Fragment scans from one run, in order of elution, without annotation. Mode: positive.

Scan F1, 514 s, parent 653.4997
STRONG: m/z 317.174, 371.245, 401.231, 402.231, 651.474, 653.496
WEAK: m/z 233.082, 314.220, 372.237, 399.209

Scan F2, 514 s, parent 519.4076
STRONG: m/z 235.130, 519.401
WEAK: m/z 71.084, 128.865, 158.983, 188.110, 236.133, 254.237, 263.176, 393.213

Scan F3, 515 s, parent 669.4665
STRONG: m/z 669.467
WEAK: m/z 226.954, 239.168, 361.236, 401.216, 666.471, 666.505, 666.788, 667.129, 667.473

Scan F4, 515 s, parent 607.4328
STRONG: m/z 129.991, 267.158, 604.453, 605.449, 607.437
WEAK: m/z 109.022, 151.108, 153.098, 265.137, 604.420

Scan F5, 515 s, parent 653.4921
STRONG: m/z 371.245, 401.231, 651.517, 653.494
WEAK: m/z 226.954, 372.244, 399.216, 402.233, 650.557, 651.466

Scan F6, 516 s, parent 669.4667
STRONG: m/z 669.468
WEAK: m/z 158.964, 226.948, 233.112, 265.958, 361.239, 666.495, 666.797, 667.133, 667.479

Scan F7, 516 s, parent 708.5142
STRONG: m/z 383.143, 439.203, 495.269, 496.272, 551.325, 552.336, 607.393, 608.395, 663.461, 705.493

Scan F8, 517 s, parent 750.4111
STRONG: m/z 693.343, 709.381, 710.383, 711.382, 712.377
WEAK: m/z 694.362, 695.350, 747.539, 747.554, 748.524

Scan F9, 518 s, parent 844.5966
STRONG: m/z 226.953, 841.583, 842.560, 842.633, 844.590
WEAK: m/z 265.967, 430.908, 585.321, 841.655, 842.700

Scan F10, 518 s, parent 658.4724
STRONG: m/z 401.229, 402.232, 654.941, 655.948, 656.481, 658.477
WEAK: m/z 173.149, 411.368, 607.376, 655.442

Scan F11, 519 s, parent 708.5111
STRONG: m/z 383.140, 439.204, 440.208, 495.264, 496.268, 551.327, 552.328, 607.388, 608.391, 663.454

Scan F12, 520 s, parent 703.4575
STRONG: m/z 226.951, 495.261, 551.326, 607.389, 663.454, 669.465, 669.969, 670.464, 701.492
WEAK: m/z 670.969

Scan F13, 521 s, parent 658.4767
STRONG: m/z 173.155, 401.229, 402.236, 654.945, 655.448, 656.469, 658.473
WEAK: m/z 403.243, 495.264, 655.957

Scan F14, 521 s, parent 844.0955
STRONG: m/z 841.576, 844.094
WEAK: m/z 226.955, 227.948, 362.927, 365.134, 499.371, 685.435, 841.583, 842.571

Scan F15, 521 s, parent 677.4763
STRONG: m/z 267.117, 347.218, 365.135, 675.479, 677.477
WEAK: m/z 152.080, 335.214, 361.236, 362.245, 551.332

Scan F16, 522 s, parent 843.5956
STRONG: m/z 843.589
WEAK: m/z 226.946, 231.193, 265.966, 365.137, 366.138, 553.412, 613.484, 840.575, 841.589

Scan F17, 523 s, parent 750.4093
STRONG: m/z 693.349, 695.356, 709.381, 710.381, 711.379, 712.374
WEAK: m/z 331.146, 694.354, 709.469, 748.512

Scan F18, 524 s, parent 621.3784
STRONG: m/z 313.180, 314.184, 553.393, 554.396, 619.452
WEAK: m/z 211.096, 263.201, 318.176, 555.389, 618.440

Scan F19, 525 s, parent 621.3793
STRONG: m/z 209.078, 211.092, 263.195, 313.184, 314.183, 553.391, 554.388, 618.443, 619.316, 619.460

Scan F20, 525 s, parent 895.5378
STRONG: m/z 226.951, 263.202, 313.183, 365.134, 366.137, 553.389, 554.402, 555.372, 615.429
WEAK: m/z 367.203

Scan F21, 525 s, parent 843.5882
STRONG: m/z 843.595
WEAK: m/z 226.951, 317.169, 537.363, 553.388, 779.400, 780.382, 840.589, 841.117, 841.574

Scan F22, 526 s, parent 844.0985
STRONG: m/z 643.430, 841.588, 844.095
WEAK: m/z 226.948, 602.469, 644.432, 711.418, 775.573, 780.399, 842.586

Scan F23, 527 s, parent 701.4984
STRONG: m/z 158.964, 226.955, 417.225, 445.256, 447.271, 698.482, 698.989, 699.486, 699.987, 701.498

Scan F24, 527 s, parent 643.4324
STRONG: m/z 233.077, 234.082, 333.171, 361.203, 385.235, 411.364, 641.461, 643.435
WEAK: m/z 197.976, 389.229

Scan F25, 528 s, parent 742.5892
STRONG: m/z 262.255, 345.210, 485.288, 486.296, 489.280, 544.506, 739.529, 740.520
WEAK: m/z 264.261, 563.533

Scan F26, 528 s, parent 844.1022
STRONG: m/z 841.585, 841.633, 844.093
WEAK: m/z 226.949, 545.405, 643.431, 643.503, 779.403, 840.622, 842.573

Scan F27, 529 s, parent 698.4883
STRONG: m/z 698.488
WEAK: m/z 158.965, 219.062, 226.951, 362.929, 415.217, 417.227, 445.264, 695.516, 695.557

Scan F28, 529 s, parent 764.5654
STRONG: m/z 764.561
WEAK: m/z 185.044, 209.122, 230.939, 485.290, 486.288, 665.459, 746.557, 761.546, 762.560

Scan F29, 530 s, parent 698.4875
STRONG: m/z 698.486
WEAK: m/z 179.108, 226.953, 362.924, 417.224, 430.917, 630.533, 635.452, 696.493, 696.836

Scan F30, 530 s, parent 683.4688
STRONG: m/z 233.113, 401.232, 402.234, 545.420, 683.470
WEAK: m/z 173.147, 226.955, 403.229, 680.488, 681.503

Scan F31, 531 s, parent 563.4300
STRONG: m/z 226.951, 563.429
WEAK: m/z 158.966, 235.134, 275.164, 450.169, 467.908, 489.331, 493.380, 561.418

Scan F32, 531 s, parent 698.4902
STRONG: m/z 698.488
WEAK: m/z 158.964, 226.953, 311.290, 389.192, 401.237, 417.225, 445.273, 695.508, 696.840

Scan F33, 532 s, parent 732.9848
STRONG: m/z 226.950, 698.490, 698.989, 699.489, 699.995, 729.519, 730.528
WEAK: m/z 362.938, 697.960, 700.501

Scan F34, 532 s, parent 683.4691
STRONG: m/z 401.235, 402.260, 545.401, 546.439, 680.502, 681.493, 681.560, 683.469
WEAK: m/z 233.108, 402.229

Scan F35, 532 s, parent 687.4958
STRONG: m/z 226.956, 401.228, 403.247, 405.225, 667.808, 683.958, 684.470, 685.444, 685.508, 685.982

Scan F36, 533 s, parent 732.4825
STRONG: m/z 226.951, 698.488, 698.991, 699.486, 700.492, 729.519
WEAK: m/z 267.149, 419.240, 699.989, 730.531

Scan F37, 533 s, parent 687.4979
STRONG: m/z 173.153, 387.271, 403.256, 405.255, 486.358, 683.967, 684.468, 685.460, 685.508, 687.498

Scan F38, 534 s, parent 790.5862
STRONG: m/z 129.985, 226.948, 351.210, 423.700, 503.301, 548.430, 787.562, 788.575, 790.578, 790.597

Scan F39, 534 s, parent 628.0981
STRONG: m/z 315.156, 345.197, 347.218, 625.472, 628.097
WEAK: m/z 226.953, 375.224, 609.398, 625.436, 626.439

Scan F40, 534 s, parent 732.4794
STRONG: m/z 226.953, 698.487, 698.987, 699.491, 729.521, 730.531
WEAK: m/z 362.926, 419.241, 699.994, 728.515

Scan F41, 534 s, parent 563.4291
STRONG: m/z 563.426
WEAK: m/z 99.042, 125.065, 143.087, 226.951, 262.164, 284.118, 429.408, 475.391, 561.410

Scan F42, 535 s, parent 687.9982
STRONG: m/z 164.921, 173.153, 185.128, 231.197, 403.243, 684.458, 685.438, 685.500, 686.141, 686.489

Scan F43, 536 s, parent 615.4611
STRONG: m/z 235.135, 317.174, 331.183, 333.211, 359.217, 615.453
WEAK: m/z 142.187, 226.950, 361.237, 421.241

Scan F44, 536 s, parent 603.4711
STRONG: m/z 226.952, 319.187, 320.196, 365.131
WEAK: m/z 129.990, 197.976, 259.165, 271.122, 345.205, 525.522

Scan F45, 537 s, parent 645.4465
STRONG: m/z 171.118, 233.077, 234.081, 333.164, 361.233, 643.469
WEAK: m/z 233.112, 335.181, 389.231, 642.477

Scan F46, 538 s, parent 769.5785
STRONG: m/z 226.953, 345.205, 362.928, 401.217, 483.282, 485.277, 487.328, 767.041, 767.602, 769.583

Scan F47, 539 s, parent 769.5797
STRONG: m/z 158.961, 226.955, 485.288, 487.322, 488.314, 767.594, 769.585
WEAK: m/z 417.221, 489.357, 513.349

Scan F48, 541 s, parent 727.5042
STRONG: m/z 262.255, 593.440, 685.441, 705.807, 723.572, 724.581, 725.173, 725.514, 725.548, 727.509

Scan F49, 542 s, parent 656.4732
STRONG: m/z 225.076, 226.950, 265.960, 343.178, 399.215, 401.922, 403.238, 417.343, 589.460, 609.397

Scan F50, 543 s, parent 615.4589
STRONG: m/z 317.173, 318.173, 615.466
WEAK: m/z 105.072, 301.142, 318.206, 319.183, 361.233, 613.464, 613.493

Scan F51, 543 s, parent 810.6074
STRONG: m/z 197.987, 265.968, 810.609
WEAK: m/z 129.987, 333.951, 363.222, 401.952, 501.286, 696.505, 808.554

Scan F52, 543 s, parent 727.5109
STRONG: m/z 685.430, 725.173, 727.510
WEAK: m/z 475.300, 661.464, 686.424, 709.567, 723.577, 724.577, 725.529

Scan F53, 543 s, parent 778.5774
STRONG: m/z 129.987, 158.961, 226.951, 265.956, 423.263, 482.307, 523.331, 689.478, 776.544, 778.578

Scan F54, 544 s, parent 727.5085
STRONG: m/z 727.510
WEAK: m/z 226.949, 233.069, 686.432, 706.154, 724.573, 724.835, 725.167, 725.496, 725.566

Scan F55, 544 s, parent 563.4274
STRONG: m/z 226.948, 563.428
WEAK: m/z 90.981, 147.111, 158.967, 251.120, 277.176, 410.156, 561.360, 561.407

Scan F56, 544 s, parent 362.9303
STRONG: m/z 156.949, 158.964, 160.209, 226.953, 227.030, 243.099, 243.994, 316.946, 345.207, 361.284

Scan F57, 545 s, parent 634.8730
STRONG: m/z 226.952, 337.106, 361.250, 362.925, 430.915, 631.500, 632.486
WEAK: m/z 348.224, 349.213, 610.759

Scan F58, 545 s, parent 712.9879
STRONG: m/z 173.150, 197.974, 226.955, 231.190, 401.236, 433.307, 686.470, 689.490, 710.563, 712.980

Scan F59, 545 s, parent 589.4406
STRONG: m/z 587.403, 587.446, 589.449
WEAK: m/z 151.979, 169.045, 170.092, 184.889, 291.214, 431.302, 587.482

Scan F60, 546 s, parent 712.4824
STRONG: m/z 226.950, 265.963, 366.139, 427.235, 429.265, 645.462, 664.450, 689.504, 709.560, 712.492

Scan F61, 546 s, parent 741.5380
STRONG: m/z 129.986, 226.952, 265.957, 301.213, 362.923, 459.264, 485.291, 677.504, 738.532, 741.539

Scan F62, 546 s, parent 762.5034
STRONG: m/z 226.950, 727.506, 728.009, 728.508, 760.065
WEAK: m/z 365.125, 727.581, 729.517, 759.537, 760.546

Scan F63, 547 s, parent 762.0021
STRONG: m/z 727.509, 728.010, 728.513, 758.568, 759.569
WEAK: m/z 226.957, 265.963, 729.022, 729.521, 745.204

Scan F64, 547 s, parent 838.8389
STRONG: m/z 158.965, 226.952, 362.924, 391.211, 430.912, 566.886, 580.404, 703.498, 835.617, 836.650

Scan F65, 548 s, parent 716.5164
STRONG: m/z 214.151, 226.951, 371.239, 712.983, 713.477, 713.543, 714.479, 714.562, 714.642, 716.526

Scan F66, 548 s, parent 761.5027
STRONG: m/z 727.508, 728.009, 728.509, 759.556
WEAK: m/z 313.280, 367.205, 692.460, 728.997, 758.546, 758.568

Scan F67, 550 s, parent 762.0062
STRONG: m/z 727.511, 728.010, 728.512, 758.581, 759.540, 759.587
WEAK: m/z 729.023, 729.525, 730.008, 760.052

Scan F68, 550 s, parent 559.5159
STRONG: m/z 115.056, 161.132, 218.928, 236.138, 263.160, 282.248, 358.968, 454.154, 517.374, 559.518

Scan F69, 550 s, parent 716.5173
STRONG: m/z 173.156, 186.130, 289.243, 401.233, 403.244, 431.227, 684.437, 713.552, 714.550, 716.518

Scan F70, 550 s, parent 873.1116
STRONG: m/z 226.953, 265.965, 401.939, 401.945, 667.485, 809.575, 869.644, 870.635, 871.606, 873.119

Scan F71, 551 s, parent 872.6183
STRONG: m/z 226.951, 362.926, 599.449, 673.893, 869.610, 869.644, 872.612
WEAK: m/z 70.940, 527.401, 810.645

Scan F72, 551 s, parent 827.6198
STRONG: m/z 226.949, 559.506, 595.449, 673.898, 761.556, 825.579, 825.630, 825.769, 827.623
WEAK: m/z 818.863

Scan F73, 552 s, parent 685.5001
STRONG: m/z 401.229, 402.231, 685.497
WEAK: m/z 158.965, 326.902, 357.247, 399.209, 403.243, 666.811, 683.509

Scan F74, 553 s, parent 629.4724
STRONG: m/z 191.030, 317.172, 318.174, 347.221, 629.470
WEAK: m/z 226.953, 345.208, 350.219, 359.233, 626.501

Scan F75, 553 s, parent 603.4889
STRONG: m/z 129.990, 158.968, 319.191, 347.218, 348.216
WEAK: m/z 113.059, 226.951, 320.187, 347.097, 601.473

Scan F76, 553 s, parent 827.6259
STRONG: m/z 158.965, 226.950, 265.957, 518.279, 545.369, 547.331, 824.527, 825.561, 825.632, 827.622

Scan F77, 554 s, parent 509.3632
STRONG: m/z 509.359
WEAK: m/z 121.018, 153.055, 176.024, 225.120, 280.154, 291.967, 385.311, 506.345, 507.334

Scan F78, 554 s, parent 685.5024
STRONG: m/z 401.229, 402.237, 685.499
WEAK: m/z 133.097, 361.226, 377.231, 385.194, 403.245, 666.800, 683.483

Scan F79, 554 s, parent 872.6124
STRONG: m/z 401.933, 869.642, 870.633, 872.610
WEAK: m/z 226.949, 362.931, 469.922, 498.907, 605.887, 703.006

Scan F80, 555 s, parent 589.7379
STRONG: m/z 587.465, 589.737
WEAK: m/z 191.190, 226.953, 261.148, 277.137, 330.317, 333.199, 347.216, 587.544

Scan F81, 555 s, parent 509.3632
STRONG: m/z 509.362
WEAK: m/z 151.974, 158.960, 197.991, 199.999, 226.221, 259.155, 265.966, 360.675, 397.806

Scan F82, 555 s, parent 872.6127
STRONG: m/z 869.624, 869.662, 872.609
WEAK: m/z 158.961, 226.951, 362.924, 430.908, 565.462, 673.888, 870.619

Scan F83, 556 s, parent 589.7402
STRONG: m/z 261.144, 573.672, 587.460, 589.735
WEAK: m/z 109.103, 181.080, 226.948, 274.972, 289.238, 587.556

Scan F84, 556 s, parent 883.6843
STRONG: m/z 226.952, 881.607, 881.651, 883.676
WEAK: m/z 158.965, 398.787, 635.705, 814.599, 815.618, 880.640

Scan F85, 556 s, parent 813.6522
STRONG: m/z 226.948, 227.955, 265.962, 401.942, 469.930, 728.000, 810.586, 811.592, 811.874, 813.641

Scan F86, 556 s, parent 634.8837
STRONG: m/z 158.961, 226.951, 362.925, 631.483
WEAK: m/z 197.978, 227.953, 265.961, 430.915, 632.481, 633.086

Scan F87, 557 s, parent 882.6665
STRONG: m/z 203.065, 226.949, 242.924, 516.306, 614.909, 627.385, 720.597, 882.674
WEAK: m/z 129.984, 294.945

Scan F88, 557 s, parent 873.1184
STRONG: m/z 226.951, 430.918, 869.661, 873.112
WEAK: m/z 158.966, 265.960, 362.922, 498.886, 869.592, 870.647

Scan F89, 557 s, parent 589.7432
STRONG: m/z 261.146, 587.468, 589.740
WEAK: m/z 115.077, 249.152, 262.149, 263.142, 277.138, 333.208, 337.921

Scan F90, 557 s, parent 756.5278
STRONG: m/z 226.956, 265.961, 471.313, 727.517, 728.007, 752.582, 753.067, 753.541, 754.544, 756.526

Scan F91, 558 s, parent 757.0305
STRONG: m/z 226.961, 265.964, 365.123, 728.001, 753.549, 754.566, 755.528, 757.023
WEAK: m/z 412.367, 430.913

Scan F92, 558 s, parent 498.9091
STRONG: m/z 158.964, 159.967, 226.951, 365.144, 393.079
WEAK: m/z 163.920, 231.172, 262.100, 292.958, 496.346

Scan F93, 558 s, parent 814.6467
STRONG: m/z 226.958, 319.199, 469.924, 501.274, 508.967, 811.590, 812.257, 812.553, 812.608, 814.640

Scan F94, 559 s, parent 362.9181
STRONG: m/z 90.978, 105.036, 157.016, 158.962, 226.954, 243.100, 295.061, 300.741, 360.228, 361.235

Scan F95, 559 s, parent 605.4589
STRONG: m/z 129.987, 265.967, 305.178, 319.187, 347.220, 348.218, 365.142, 603.461
WEAK: m/z 158.964, 602.459

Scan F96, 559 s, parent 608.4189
STRONG: m/z 606.487, 608.419
WEAK: m/z 200.950, 267.155, 293.229, 333.174, 589.404, 589.452, 589.713, 605.462

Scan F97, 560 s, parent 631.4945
STRONG: m/z 226.954, 317.171, 318.176, 418.251, 419.245, 474.310, 530.375, 586.441, 628.454, 629.474

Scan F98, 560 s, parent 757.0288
STRONG: m/z 226.950, 755.516, 757.025
WEAK: m/z 135.077, 172.862, 430.904, 501.278, 566.890, 708.773, 753.588

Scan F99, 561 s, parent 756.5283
STRONG: m/z 756.529
WEAK: m/z 198.173, 265.963, 366.130, 619.476, 692.582, 712.405, 744.230, 753.554, 754.561

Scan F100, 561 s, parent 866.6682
STRONG: m/z 158.965, 226.950, 268.975, 362.924, 468.312, 585.320, 613.393, 661.476, 863.629, 866.671

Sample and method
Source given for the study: Homo sapiens
Instrument: maXis
Preparation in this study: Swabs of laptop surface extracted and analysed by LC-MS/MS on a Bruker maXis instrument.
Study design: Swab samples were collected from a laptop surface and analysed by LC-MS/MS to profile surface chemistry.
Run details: setting: laptop surface; material: laptop surface swab; reinjection: yes
Dataset: laptop v3
Repository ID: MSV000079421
